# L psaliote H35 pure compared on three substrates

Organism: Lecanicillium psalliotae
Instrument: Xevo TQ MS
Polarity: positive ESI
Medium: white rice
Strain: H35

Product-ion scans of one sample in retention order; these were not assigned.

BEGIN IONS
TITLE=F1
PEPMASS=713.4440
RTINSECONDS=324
184.0689 32
242.0770 24
272.0275 24
317.2440 22
369.1700 36
371.1695 100
372.1821 24
383.1247 46
387.1695 26
399.1046 27
401.1898 25
437.1927 47
573.4669 37
573.4866 85
574.4949 68
622.8412 24
623.2040 41
654.2153 27
END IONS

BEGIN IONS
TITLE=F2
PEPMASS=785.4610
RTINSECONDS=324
170.9952 5
185.0112 6
187.0067 3
199.0271 4
241.0741 6
242.0789 3
243.0702 3
369.1703 4
370.1740 3
371.1730 100
372.1752 20
373.1688 34
374.1707 4
END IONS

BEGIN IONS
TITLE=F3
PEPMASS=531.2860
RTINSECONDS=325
119.0864 100
120.0877 10
133.0645 22
267.1195 13
322.1467 6
339.2119 11
403.2449 11
417.2576 9
485.3154 37
486.3237 8
495.2953 10
497.3198 47
498.3235 13
503.3206 9
514.3304 5
515.3304 92
516.3302 23
531.2911 17
END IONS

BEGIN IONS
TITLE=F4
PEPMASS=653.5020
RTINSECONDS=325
303.1915 10
321.1998 9
338.2245 5
339.2121 34
340.2124 5
451.2985 4
517.3466 4
569.4124 5
581.4142 10
587.4236 19
588.4258 5
599.4242 29
600.4280 12
617.4340 100
618.4393 34
619.4401 8
635.4457 25
636.4450 9
END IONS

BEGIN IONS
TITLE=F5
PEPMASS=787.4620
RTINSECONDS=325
170.9936 4
172.9887 6
185.0115 4
187.0065 6
201.0232 3
241.0666 3
242.0787 4
243.0638 3
243.0781 4
244.0716 2
270.0770 2
371.1729 43
372.1742 40
373.1697 100
374.1732 22
375.1686 11
END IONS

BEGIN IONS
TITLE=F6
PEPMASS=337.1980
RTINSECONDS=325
213.0546 36
254.0868 34
297.1465 45
301.2195 64
303.1902 100
318.2463 33
319.2297 40
320.2216 35
END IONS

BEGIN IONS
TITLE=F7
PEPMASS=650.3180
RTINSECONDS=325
303.1913 7
321.1994 6
337.2232 47
338.2238 12
339.2160 28
451.3043 5
505.3560 3
517.3460 5
523.3529 3
533.3434 4
557.4181 2
569.4115 3
581.4122 11
587.4230 15
599.4257 31
615.4179 3
617.4373 100
635.4460 29
END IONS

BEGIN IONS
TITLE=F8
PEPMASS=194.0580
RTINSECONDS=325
72.9497 24
110.9733 14
112.9908 45
113.9632 45
128.9811 18
134.0625 47
151.0546 18
151.0646 30
152.0655 19
153.0038 15
154.0126 19
154.0231 17
155.9917 15
156.9749 15
165.0698 21
166.0855 100
179.0917 74
180.0965 20
END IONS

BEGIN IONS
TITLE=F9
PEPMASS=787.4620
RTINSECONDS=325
89.0597 4
105.0717 5
172.9925 5
185.0095 10
187.0040 7
229.0568 4
243.0716 6
313.2682 10
337.2642 5
337.2816 6
371.1697 46
372.1778 31
373.1667 100
374.1555 4
374.1776 24
375.1676 19
575.4969 15
647.3529 4
END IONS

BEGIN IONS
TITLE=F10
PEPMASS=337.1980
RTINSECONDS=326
149.0974 29
149.1047 12
188.1133 13
259.2058 14
271.2113 14
273.2199 16
283.2055 55
284.2148 10
297.1419 13
299.1646 9
301.2149 65
302.2207 25
303.1871 19
319.2253 100
320.2294 35
321.2023 14
322.2166 25
323.2201 18
END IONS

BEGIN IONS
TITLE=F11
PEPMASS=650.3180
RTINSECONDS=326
337.2231 70
338.2237 22
339.2142 41
353.1910 10
469.3226 9
581.4147 14
587.4159 9
599.4185 25
599.4424 10
613.4148 11
615.3981 15
615.4333 10
616.4186 16
617.4344 100
631.4176 10
632.4355 13
633.4413 11
635.4514 35
END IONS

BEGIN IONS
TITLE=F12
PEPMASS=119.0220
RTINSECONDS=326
77.0424 100
79.0479 10
90.0464 9
91.0588 19
92.0572 10
93.0662 13
103.0525 39
103.0622 13
117.0707 27
END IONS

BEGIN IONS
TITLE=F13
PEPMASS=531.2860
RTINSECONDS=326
292.1939 24
335.1792 26
335.2198 49
337.1839 28
358.1225 23
361.2581 27
433.1652 25
452.0365 25
487.3459 23
488.2976 29
488.3210 27
491.2846 31
493.2468 25
513.2979 39
514.3412 27
515.2765 44
515.3308 100
531.2861 67
END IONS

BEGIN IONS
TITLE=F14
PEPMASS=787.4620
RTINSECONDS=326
137.1347 27
184.0725 44
197.0295 28
313.2732 98
337.2635 68
337.2804 29
338.2821 46
347.1678 28
354.1782 28
371.1674 86
372.1793 63
373.1401 26
373.1685 100
374.1728 40
485.0527 36
513.3318 31
575.5018 78
576.5074 31
END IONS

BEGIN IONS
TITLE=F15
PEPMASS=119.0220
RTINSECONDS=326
77.0405 100
78.0435 8
79.0522 8
91.0501 39
91.0591 15
104.0520 13
104.0662 13
115.0558 14
117.0710 56
END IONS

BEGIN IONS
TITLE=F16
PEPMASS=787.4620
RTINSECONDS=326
184.0747 10
313.2726 41
314.2738 7
320.2675 8
337.2747 39
343.1411 10
371.1743 50
372.1738 34
373.1707 100
374.1562 8
374.1704 17
375.1768 11
388.1413 8
467.0403 8
474.0970 8
575.4988 24
576.4886 8
576.5231 8
END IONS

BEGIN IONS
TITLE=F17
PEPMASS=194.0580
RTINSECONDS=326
71.9424 21
72.9383 74
110.9770 56
112.9685 30
112.9985 29
113.9646 100
114.9902 21
115.9887 31
128.9847 37
136.9743 30
149.0228 31
152.0011 20
156.9799 49
166.0841 23
167.0875 60
179.0878 73
180.0968 47
182.1061 19
END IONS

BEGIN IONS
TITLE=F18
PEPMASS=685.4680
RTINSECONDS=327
259.0495 3
329.1270 4
343.1418 4
369.1692 3
370.1714 4
371.1742 100
372.1776 24
373.1706 49
374.1728 9
END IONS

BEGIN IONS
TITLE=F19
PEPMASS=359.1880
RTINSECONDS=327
195.0123 47
236.1620 45
239.0369 96
239.0607 70
275.0743 45
278.0562 45
279.2390 65
281.0841 42
317.1190 96
319.1472 52
319.1788 90
319.1947 100
319.2112 84
320.1877 48
321.1386 73
321.1558 86
321.2022 42
331.1697 40
END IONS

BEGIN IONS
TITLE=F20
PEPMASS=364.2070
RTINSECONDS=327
303.1897 3
325.1779 100
326.1813 18
END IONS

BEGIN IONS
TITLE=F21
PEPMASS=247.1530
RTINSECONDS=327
95.0472 36
121.1016 33
133.0644 31
133.0949 37
159.0827 61
163.0404 100
168.0987 44
179.1431 48
206.0578 58
207.0761 61
208.0252 48
209.0445 40
219.0988 44
230.1647 57
232.1696 39
233.1194 37
245.2671 35
247.1504 64
END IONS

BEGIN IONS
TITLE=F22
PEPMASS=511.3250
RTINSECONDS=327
102.0932 2
123.1177 6
255.2324 16
256.2361 3
272.2587 3
312.2905 100
313.2931 20
338.3064 4
342.9799 2
493.3081 3
END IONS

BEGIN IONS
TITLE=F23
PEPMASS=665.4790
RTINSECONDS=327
241.0776 3
351.1849 5
353.2010 100
354.2043 14
END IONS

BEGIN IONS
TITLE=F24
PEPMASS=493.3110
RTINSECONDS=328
326.9835 3
331.2241 11
332.2347 4
335.2212 5
342.9769 4
353.2047 5
354.1986 4
431.0649 4
449.0729 13
450.0667 4
451.1646 6
453.2965 7
455.1484 6
457.2924 7
458.2872 4
467.0841 5
475.2970 9
493.3113 100
END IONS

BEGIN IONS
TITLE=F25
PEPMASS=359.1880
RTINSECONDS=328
239.0372 100
251.0444 25
277.0823 34
277.0995 22
278.0641 50
279.0933 21
280.0702 23
281.0817 22
288.7448 26
303.1092 60
303.1240 55
319.1871 21
319.2142 77
321.1105 30
321.1533 72
340.1129 69
340.1986 23
344.2581 42
END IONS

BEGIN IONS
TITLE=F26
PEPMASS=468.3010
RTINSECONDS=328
125.0016 14
184.0752 100
239.0396 12
257.0470 35
258.0509 9
267.0701 11
275.1709 17
325.2130 8
351.2282 10
370.2229 13
433.2595 8
449.1560 10
450.2820 21
450.2992 17
451.2988 13
452.3013 10
454.3035 14
468.3055 86
END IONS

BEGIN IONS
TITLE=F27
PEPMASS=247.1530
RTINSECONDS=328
91.0535 34
93.0718 44
121.0994 34
133.0666 33
135.0842 35
137.1022 33
147.1198 32
154.0056 62
167.0174 48
181.0529 30
183.1143 65
195.1175 33
205.1206 51
206.0335 46
208.0368 29
216.2015 33
229.0975 35
245.1088 100
END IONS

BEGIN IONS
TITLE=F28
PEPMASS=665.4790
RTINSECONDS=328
184.0714 4
241.0699 2
251.0970 2
351.1812 12
352.1844 2
353.2007 100
354.2032 13
371.1765 4
649.4146 2
END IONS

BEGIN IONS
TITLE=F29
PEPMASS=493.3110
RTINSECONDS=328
124.0406 3
319.1849 4
331.2221 12
335.2176 3
353.2018 3
353.2266 6
361.1744 5
449.0688 9
451.1655 10
453.3024 4
457.3047 3
475.2898 9
476.1370 5
476.3056 4
476.3317 4
477.2563 3
477.2856 4
493.3069 100
END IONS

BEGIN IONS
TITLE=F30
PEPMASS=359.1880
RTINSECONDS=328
91.0557 22
160.1224 31
239.0355 96
276.0671 18
277.1026 20
278.0534 26
278.0654 26
278.1014 30
281.1385 30
308.0937 29
320.1589 24
320.1998 21
321.1541 42
321.1711 36
326.1372 22
340.3206 21
353.2001 20
359.1843 100
END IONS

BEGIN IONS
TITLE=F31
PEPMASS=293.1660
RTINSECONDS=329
95.0510 17
135.1186 15
151.1093 29
211.0639 23
233.0264 21
237.0105 15
237.0259 28
247.2096 28
251.0509 31
252.0405 25
252.0684 16
253.0532 72
253.0983 14
255.0448 25
275.1991 55
277.2171 100
278.2210 22
293.1624 19
END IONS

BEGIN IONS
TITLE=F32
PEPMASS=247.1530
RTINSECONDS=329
135.1166 55
137.0918 36
155.0855 34
161.1416 54
165.0022 73
165.0478 70
165.9957 44
167.0010 66
167.1061 46
177.1006 52
179.1487 39
187.1087 52
188.0080 55
191.0633 73
201.0376 37
209.0127 100
226.9022 49
232.2085 36
END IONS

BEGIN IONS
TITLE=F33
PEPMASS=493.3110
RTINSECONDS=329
240.1229 3
291.1951 4
321.2100 4
322.1474 6
331.2247 7
335.2089 5
353.2222 4
371.1636 3
415.0802 5
444.2855 4
453.1250 3
463.2906 5
475.2954 7
476.2836 3
476.3130 3
477.2843 5
479.2835 5
493.3105 100
END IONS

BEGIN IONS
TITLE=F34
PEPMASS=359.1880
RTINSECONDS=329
121.1045 62
180.0985 60
214.0857 100
251.0435 83
277.1353 64
278.0603 52
317.1168 55
317.1682 60
317.1887 62
318.0695 75
318.1242 85
319.1068 53
319.1880 91
319.2184 73
321.1036 53
329.1508 86
332.2219 50
345.1414 83
END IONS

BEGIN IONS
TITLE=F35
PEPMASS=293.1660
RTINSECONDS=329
93.0727 13
95.0879 14
121.1034 15
149.0971 15
165.0910 14
177.1229 18
179.1346 13
211.0644 38
213.0189 23
237.0223 21
251.0472 22
253.0530 25
253.1083 24
254.0511 21
255.0271 15
275.2010 48
277.2153 100
278.2161 24
END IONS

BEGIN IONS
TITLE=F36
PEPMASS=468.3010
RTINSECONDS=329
100.0786 11
138.1254 9
142.1230 47
156.1395 29
184.0726 19
184.0812 9
195.1208 7
330.1922 11
351.2118 7
370.2216 100
371.2332 20
389.2237 9
389.2586 13
421.2548 13
426.0977 9
426.1137 12
427.1163 13
452.2881 8
END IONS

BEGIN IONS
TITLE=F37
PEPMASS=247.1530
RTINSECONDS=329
55.0585 33
127.0059 93
161.1033 30
163.1158 29
176.0994 30
179.1454 76
186.1142 30
194.1242 38
201.0493 42
204.0240 27
205.0893 34
205.1521 28
207.0720 29
209.1358 33
221.1363 37
224.1305 36
245.0917 33
245.1147 100
END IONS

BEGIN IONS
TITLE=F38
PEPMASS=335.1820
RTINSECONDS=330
121.1014 28
172.9897 25
195.1042 34
253.0521 100
254.0665 22
255.0497 48
257.0413 29
259.2033 28
277.0452 27
277.2159 23
293.2128 36
294.2452 57
295.1068 23
295.2436 35
297.0961 43
318.2407 77
320.2330 28
320.2599 65
END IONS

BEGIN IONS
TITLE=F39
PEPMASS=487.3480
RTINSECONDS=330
197.1031 1
204.1364 1
207.1263 1
246.1453 5
247.1500 2
298.1461 2
304.7236 1
316.2219 3
316.2359 1
334.1581 1
374.2524 6
375.2606 1
443.1994 1
469.2922 1
470.3194 1
471.3533 1
473.2776 1
487.3504 100
END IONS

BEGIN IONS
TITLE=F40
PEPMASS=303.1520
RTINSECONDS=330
121.1019 24
147.1163 26
173.0938 25
173.1316 26
183.1204 20
215.1425 44
216.1495 29
223.0031 33
229.1608 27
239.1808 26
257.1899 100
258.1926 22
261.0658 20
264.0302 36
265.0587 22
275.1981 49
285.1873 43
286.1831 25
END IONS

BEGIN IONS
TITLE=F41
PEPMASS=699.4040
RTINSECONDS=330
156.9793 6
170.9953 8
185.0101 6
229.0388 9
257.0510 8
285.0639 16
312.1195 10
342.1261 11
351.1483 23
353.1396 8
368.1707 5
369.1624 61
370.1720 8
371.1707 100
372.1740 17
387.1657 8
526.2349 7
587.2303 6
END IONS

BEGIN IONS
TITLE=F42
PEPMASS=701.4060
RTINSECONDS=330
170.9937 3
187.0078 4
259.0458 3
285.0630 3
286.0688 3
287.0553 4
329.1232 4
351.1477 4
352.1465 3
353.1449 10
369.1379 3
369.1644 4
370.1599 6
371.1709 100
372.1381 3
372.1754 18
373.1669 34
374.1705 6
END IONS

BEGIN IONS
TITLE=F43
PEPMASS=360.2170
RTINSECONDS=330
116.0536 49
172.1173 69
183.1168 25
210.0978 24
222.0950 40
251.0438 32
251.0959 29
277.0186 28
279.0349 34
280.0385 30
281.0279 26
319.2052 25
320.0526 28
320.0810 40
322.1028 32
342.1714 38
346.1876 100
360.2170 60
END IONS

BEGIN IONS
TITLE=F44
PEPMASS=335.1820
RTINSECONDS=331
105.0733 43
194.0350 43
202.1600 44
227.0300 59
249.0940 52
253.0223 60
253.0509 100
279.1077 54
290.1024 42
293.0916 41
294.0674 79
294.0876 54
294.1088 67
295.1103 55
295.1688 41
317.2136 42
318.2422 41
319.1143 48
END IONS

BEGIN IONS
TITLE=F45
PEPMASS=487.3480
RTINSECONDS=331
150.0893 1
204.1345 1
207.1264 1
246.1502 4
247.1532 1
260.1598 1
288.1974 2
316.2284 2
317.2455 2
332.1777 1
335.2268 1
374.2543 3
375.2579 2
453.2402 1
469.2961 1
469.3387 1
471.3455 2
487.3510 100
END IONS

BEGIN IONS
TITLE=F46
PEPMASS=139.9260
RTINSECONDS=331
60.9878 14
89.0466 3
91.0541 4
98.9627 37
98.9756 6
99.0143 8
99.0699 9
99.9586 7
100.9542 4
102.0117 39
113.0430 4
115.0545 100
127.0557 13
128.0619 43
129.0686 4
END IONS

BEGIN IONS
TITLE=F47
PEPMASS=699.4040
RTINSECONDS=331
156.9757 10
170.9957 26
185.0103 21
199.0276 12
211.0255 10
227.0400 10
229.0387 13
269.0676 15
285.0666 17
351.1473 38
351.1820 12
352.1481 9
353.1449 21
367.1486 15
369.1567 100
370.1594 23
371.1562 50
372.1534 9
END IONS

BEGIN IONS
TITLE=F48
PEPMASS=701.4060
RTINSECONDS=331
170.9987 19
172.9923 25
184.0766 18
215.0368 21
231.0319 31
287.0586 20
351.1483 21
353.1412 35
369.1564 49
370.1474 17
370.1632 40
371.1564 100
371.1815 21
372.1603 33
373.1509 25
389.1647 16
684.4221 20
701.4042 26
END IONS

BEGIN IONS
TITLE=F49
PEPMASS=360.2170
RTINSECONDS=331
172.1149 38
195.0141 36
251.0428 40
251.0551 52
270.2148 36
278.0630 90
279.0685 32
280.0739 34
307.1078 58
316.2198 36
318.0518 42
318.2416 44
319.1969 33
320.1288 48
321.1306 44
322.1579 30
326.2130 33
346.1877 100
END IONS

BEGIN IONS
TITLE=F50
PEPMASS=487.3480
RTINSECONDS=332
150.0922 1
194.1202 1
204.1315 2
208.1265 1
246.1486 6
260.1660 1
303.2168 1
304.2223 1
316.2049 2
316.2222 3
316.2363 1
357.2466 1
374.2581 4
448.1385 1
469.3630 1
471.3442 3
473.2938 1
487.3510 100
END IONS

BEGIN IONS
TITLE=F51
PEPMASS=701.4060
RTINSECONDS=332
184.0731 60
186.9999 50
203.0354 51
231.0273 43
271.0716 56
285.0599 100
335.2197 62
343.1363 42
353.1465 61
369.1317 79
369.1495 43
370.1445 56
370.1644 53
371.1537 100
387.1568 42
391.8657 42
489.7841 58
549.1125 42
END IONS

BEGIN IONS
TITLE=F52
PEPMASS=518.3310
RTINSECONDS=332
86.0926 10
104.1102 31
184.0738 100
225.0996 14
233.9076 12
262.2507 9
331.3940 11
333.1352 10
349.1449 13
376.2440 46
394.0607 10
408.3045 10
432.1802 13
475.3029 9
481.2786 13
501.3208 13
502.3232 10
518.3234 20
END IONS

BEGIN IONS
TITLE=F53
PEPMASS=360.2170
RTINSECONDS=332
105.0670 25
251.0430 100
278.0618 28
279.0597 45
279.0894 51
280.0771 27
307.1113 31
308.1660 37
311.2480 22
319.0786 21
319.1376 35
319.1928 66
321.1499 74
321.1610 25
332.1581 32
343.2559 26
346.1917 22
360.2116 36
END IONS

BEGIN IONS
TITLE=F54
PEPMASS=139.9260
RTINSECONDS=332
60.9852 13
98.9621 100
99.9600 7
100.9467 8
100.9582 8
102.0049 12
102.0153 48
102.1076 12
103.0544 9
115.0494 54
115.0595 29
123.0567 17
128.0607 42
128.0695 33
END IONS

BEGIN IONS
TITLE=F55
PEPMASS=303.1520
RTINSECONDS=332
107.0852 18
159.1184 31
163.1113 20
165.1315 24
170.1253 23
219.1525 19
229.1606 25
233.1552 37
233.1927 100
261.2153 32
261.2427 20
263.0663 17
264.0370 20
267.2101 24
270.1139 18
285.1904 22
285.2258 20
286.1874 36
END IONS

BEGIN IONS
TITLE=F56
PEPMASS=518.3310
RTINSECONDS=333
184.0730 100
185.0780 19
264.2068 22
265.1819 13
331.1903 17
351.2105 28
376.2480 38
429.8081 14
445.2685 18
479.3309 15
485.3238 17
500.3012 22
500.3297 15
501.3025 14
502.2934 20
502.3250 22
503.3381 18
504.3650 17
END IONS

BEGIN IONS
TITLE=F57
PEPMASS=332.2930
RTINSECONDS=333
91.0553 20
240.2690 100
241.2725 18
END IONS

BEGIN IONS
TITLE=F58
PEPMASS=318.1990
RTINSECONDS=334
145.0995 19
175.1434 28
185.8810 51
187.1168 24
197.8727 26
233.1477 24
276.1714 28
278.2519 47
279.0646 23
279.0916 100
280.1054 57
280.2665 20
281.0952 21
293.1214 19
299.1903 22
303.2226 33
304.2007 19
318.1945 43
END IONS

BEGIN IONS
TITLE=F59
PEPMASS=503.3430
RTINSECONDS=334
135.0836 3
210.1048 5
210.1183 3
275.2247 3
307.1086 4
316.2221 11
317.2274 6
330.1492 9
332.1664 39
333.1719 14
347.1471 4
409.2384 4
421.1516 3
443.7569 3
445.2739 7
487.2780 7
494.6790 7
503.3436 100
END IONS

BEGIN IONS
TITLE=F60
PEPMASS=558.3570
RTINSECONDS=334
175.0457 13
193.0618 32
233.0910 20
251.1020 100
272.0868 15
280.1315 11
309.1294 12
309.1489 20
351.2005 16
367.1895 40
368.1928 24
369.1332 13
401.7539 14
419.1495 11
518.2194 11
519.2635 13
521.1682 12
541.4467 20
END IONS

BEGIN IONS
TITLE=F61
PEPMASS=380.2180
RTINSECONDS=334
339.1939 100
340.1954 17
341.1972 3
END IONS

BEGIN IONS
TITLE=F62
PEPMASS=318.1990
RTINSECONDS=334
121.0955 20
196.1324 27
206.1245 19
213.1772 18
231.1358 23
237.0663 20
239.1854 29
259.0414 18
279.0921 100
279.1090 24
280.1018 26
281.0656 47
281.0800 18
299.2049 24
301.2164 36
303.1489 18
303.2317 26
304.1797 24
END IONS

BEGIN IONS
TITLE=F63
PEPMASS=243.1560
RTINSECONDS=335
105.0734 34
119.0884 28
145.1002 33
147.1209 48
157.0665 23
163.0077 21
164.0790 47
173.1337 100
175.1436 23
184.1138 19
187.1452 22
187.1575 22
201.0317 20
201.0547 89
201.0953 19
206.0288 20
218.0877 26
218.1003 23
END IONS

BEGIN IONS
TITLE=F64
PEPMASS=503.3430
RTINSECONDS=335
289.2352 4
316.1147 6
316.2285 6
332.1642 5
361.0661 6
379.2096 4
418.0363 5
431.0576 7
443.0931 4
453.2344 7
453.2729 5
460.3092 6
471.2181 6
484.2354 5
485.2536 3
485.3101 3
489.3219 6
503.3419 100
END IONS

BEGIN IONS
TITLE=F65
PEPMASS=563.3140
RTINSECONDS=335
105.0753 17
133.1025 17
213.1688 12
268.1047 14
281.0877 12
291.2356 12
347.1354 16
349.1466 16
377.2474 30
398.1849 13
441.8048 23
445.1736 18
446.0878 12
460.3962 20
501.0661 19
519.3015 100
520.3154 13
536.2398 18
END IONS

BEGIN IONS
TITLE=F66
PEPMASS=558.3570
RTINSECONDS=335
171.1106 12
172.9791 14
175.0527 12
193.0623 12
207.1140 30
233.0817 12
245.1144 12
251.1026 100
306.0872 13
349.1458 14
367.1802 37
367.1975 13
373.1949 14
429.2559 19
445.2964 19
517.3657 11
519.2872 15
543.3348 18
END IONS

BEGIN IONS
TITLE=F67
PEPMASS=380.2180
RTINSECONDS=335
337.1938 2
339.1947 100
339.2402 2
340.1967 23
341.2291 6
365.1904 2
END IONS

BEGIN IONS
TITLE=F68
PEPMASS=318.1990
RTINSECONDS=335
147.0829 63
178.1257 46
220.1437 48
225.0580 61
227.1199 49
275.0951 69
277.0391 67
279.0650 43
279.0947 85
279.1205 55
279.1567 74
280.1004 68
281.0557 45
283.2077 52
292.2342 51
301.2177 100
304.1733 46
314.9969 48
END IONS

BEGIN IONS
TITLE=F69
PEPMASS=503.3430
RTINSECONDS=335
210.1168 7
263.2371 3
283.0544 3
316.2234 20
320.2548 4
333.2083 5
364.0875 4
382.0982 3
442.3340 4
455.2417 3
467.2979 3
470.3435 4
486.3119 7
487.2362 3
487.2593 3
487.3419 5
488.2311 4
503.3444 100
END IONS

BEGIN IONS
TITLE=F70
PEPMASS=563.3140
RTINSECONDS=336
150.0933 20
245.2297 28
310.3072 33
317.1745 43
349.1788 19
353.2266 22
408.1465 20
418.1839 20
458.0647 20
465.2453 20
482.3083 20
505.2421 21
519.2809 25
519.2999 100
520.3156 25
524.2601 17
525.2960 30
561.3952 23
END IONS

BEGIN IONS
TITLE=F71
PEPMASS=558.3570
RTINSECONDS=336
133.0941 13
136.1278 13
189.0972 15
193.0620 30
207.1116 29
238.0794 12
251.1033 100
309.1510 18
313.9971 12
353.2218 14
367.1877 24
368.2308 16
370.1336 12
373.1834 16
475.0998 13
517.2504 15
517.2816 24
520.2374 19
END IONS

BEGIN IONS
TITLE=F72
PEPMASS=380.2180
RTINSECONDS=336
109.1008 5
301.1296 7
323.2210 28
324.2284 9
338.1880 10
339.1778 25
339.1942 100
340.0988 7
340.1790 6
340.2010 17
341.1007 5
341.1710 6
341.1882 8
341.2110 25
341.2321 30
342.1436 7
342.2226 6
365.2523 6
END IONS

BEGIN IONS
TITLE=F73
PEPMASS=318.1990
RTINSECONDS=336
71.0532 20
107.0904 23
119.0835 41
144.0799 20
147.0805 100
173.0924 56
175.1533 22
187.1153 28
197.1311 24
220.0770 22
232.0617 24
276.0328 21
279.0695 24
279.0986 68
283.2066 66
284.2156 44
301.2180 59
318.2033 23
END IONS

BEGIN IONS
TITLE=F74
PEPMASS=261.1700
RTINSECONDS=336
81.0680 93
93.0715 90
107.0879 97
124.1105 78
131.0879 100
133.1009 67
135.1745 55
145.1011 60
147.1161 59
149.1298 89
181.0679 63
187.1507 57
202.0827 64
203.1761 78
205.1545 70
233.1886 67
242.1972 59
243.2155 90
END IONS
